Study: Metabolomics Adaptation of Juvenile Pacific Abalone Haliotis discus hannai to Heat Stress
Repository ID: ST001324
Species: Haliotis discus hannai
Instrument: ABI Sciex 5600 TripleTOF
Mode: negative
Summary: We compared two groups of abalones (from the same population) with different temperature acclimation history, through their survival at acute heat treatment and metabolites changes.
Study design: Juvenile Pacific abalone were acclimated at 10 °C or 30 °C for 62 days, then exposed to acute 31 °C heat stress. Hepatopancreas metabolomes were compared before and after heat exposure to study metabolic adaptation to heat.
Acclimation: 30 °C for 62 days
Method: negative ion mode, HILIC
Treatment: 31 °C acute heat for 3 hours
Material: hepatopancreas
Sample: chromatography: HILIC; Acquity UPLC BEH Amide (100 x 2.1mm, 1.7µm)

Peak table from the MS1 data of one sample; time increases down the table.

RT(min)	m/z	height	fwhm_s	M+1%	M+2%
4.21	310.129	6.0e3	7	-	-
4.21	646.422	3.4e3	5	-	-
4.21	387.206	2.0e3	4	19	-
4.21	341.224	2.0e3	9	22	-
4.22	644.442	1.3e4	3	30	-
4.22	995.696	1.3e4	3	43	35
4.22	225.066	1.0e4	4	8	-
4.22	102.060	9.1e3	5	6	-
4.22	219.092	7.0e3	3	-	-
4.22	763.509	5.2e3	5	37	10
4.22	410.270	4.8e3	4	-	-
4.22	116.076	4.5e3	7	-	-
4.22	1113.785	3.9e3	3	-	-
4.22	326.199	1.5e3	4	-	-
4.22	486.281	1.4e3	3	-	-
4.23	293.188	1.4e4	6	20	-
4.23	198.042	1.3e4	8	9	28
4.23	335.081	1.3e4	4	-	-
4.23	880.596	7.4e3	5	44	11
4.23	257.162	6.6e3	5	-	-
4.23	147.051	4.5e3	5	12	-
4.23	146.052	4.1e3	3	-	-
4.23	317.151	4.0e3	3	-	-
4.23	271.179	3.7e3	11	-	-
4.23	101.028	3.5e3	5	-	-
4.23	301.144	3.1e3	5	-	-
4.23	444.233	2.8e3	3	-	-
4.23	214.155	1.8e3	21	-	-
4.23	75.012	1.7e3	7	-	-
4.23	313.227	1.5e3	11	30	-
4.23	281.164	1.4e3	5	-	-
4.25	511.376	5.4e3	9	36	-
4.25	327.243	3.6e3	12	-	-
4.25	290.111	3.4e3	5	-	-
4.25	1114.760	2.4e3	5	72	-
4.26	346.179	3.3e3	3	-	-
4.26	295.166	3.2e3	5	-	-
4.26	129.696	1.4e3	7	-	-
4.27	247.177	1.6e4	3	14	-
4.27	474.353	2.4e3	3	-	-
4.27	129.699	1.9e3	4	-	-
4.28	119.040	1.0e4	5	3	-
4.28	582.452	8.9e3	3	43	8
4.28	288.089	5.7e3	4	-	-
4.28	179.064	4.5e3	3	-	-
4.28	316.165	3.5e3	3	-	-
4.28	272.112	3.4e3	5	25	22
4.28	372.267	2.3e3	4	-	-
4.28	212.099	1.9e3	4	-	-
4.28	213.134	1.7e3	9	-	-
4.28	467.090	1.6e3	4	-	-
4.28	249.989	1.5e3	10	-	-
4.28	302.185	1.4e3	3	-	-
4.28	344.271	1.4e3	3	-	-
4.29	285.196	5.6e3	57	-	-
4.29	384.269	5.5e3	8	-	-
4.29	227.151	3.4e3	9	19	-
4.29	230.151	1.7e3	12	-	-
4.29	454.314	1.4e3	12	-	-
4.29	158.089	1.4e3	9	-	-
4.30	385.179	9.6e3	5	22	-
4.30	225.171	7.2e3	12	-	-
4.30	451.351	5.8e3	6	30	7
4.30	304.112	3.5e3	3	-	-
4.30	243.172	2.6e3	3	-	-
4.30	292.144	2.0e3	3	-	-
4.31	439.215	1.6e4	3	20	4
4.31	146.089	6.4e3	3	-	-
4.31	88.044	5.1e3	3	-	-
4.31	357.126	2.4e3	3	-	-
4.32	154.051	2.0e3	10	-	-
4.32	448.250	1.9e3	4	-	-
4.32	237.003	1.3e3	4	-	-
4.32	111.007	1.3e3	9	-	-
4.33	419.144	6.3e3	8	20	27
4.33	235.086	4.3e3	4	-	-
4.33	343.239	2.7e3	10	21	-
4.33	173.021	1.9e3	13	-	-
4.33	403.202	1.6e3	3	-	-
4.33	277.136	1.3e3	4	-	-
4.35	487.330	1.1e4	8	25	32
4.35	374.103	4.2e3	3	-	-
4.35	78.962	2.5e3	3	-	-
4.35	375.011	2.4e3	10	-	-
4.35	438.231	2.4e3	5	-	-
4.35	231.109	2.1e3	3	-	-
4.35	221.007	1.8e3	4	-	-
4.36	175.001	6.0e3	19	-	-
4.36	136.014	4.4e3	5	-	-
4.36	160.069	4.3e3	5	-	-
4.36	359.032	2.2e3	11	24	20
4.36	381.171	1.5e3	5	-	-
4.36	73.032	1.3e3	66	-	-
4.37	430.214	2.3e3	3	-	-
4.38	647.414	2.3e3	3	38	-
4.38	193.132	1.9e3	3	-	-
4.38	356.147	1.3e3	4	-	-
4.40	148.050	1.6e4	4	13	-
4.40	416.153	5.7e3	4	16	8
4.40	218.017	4.0e3	14	-	-
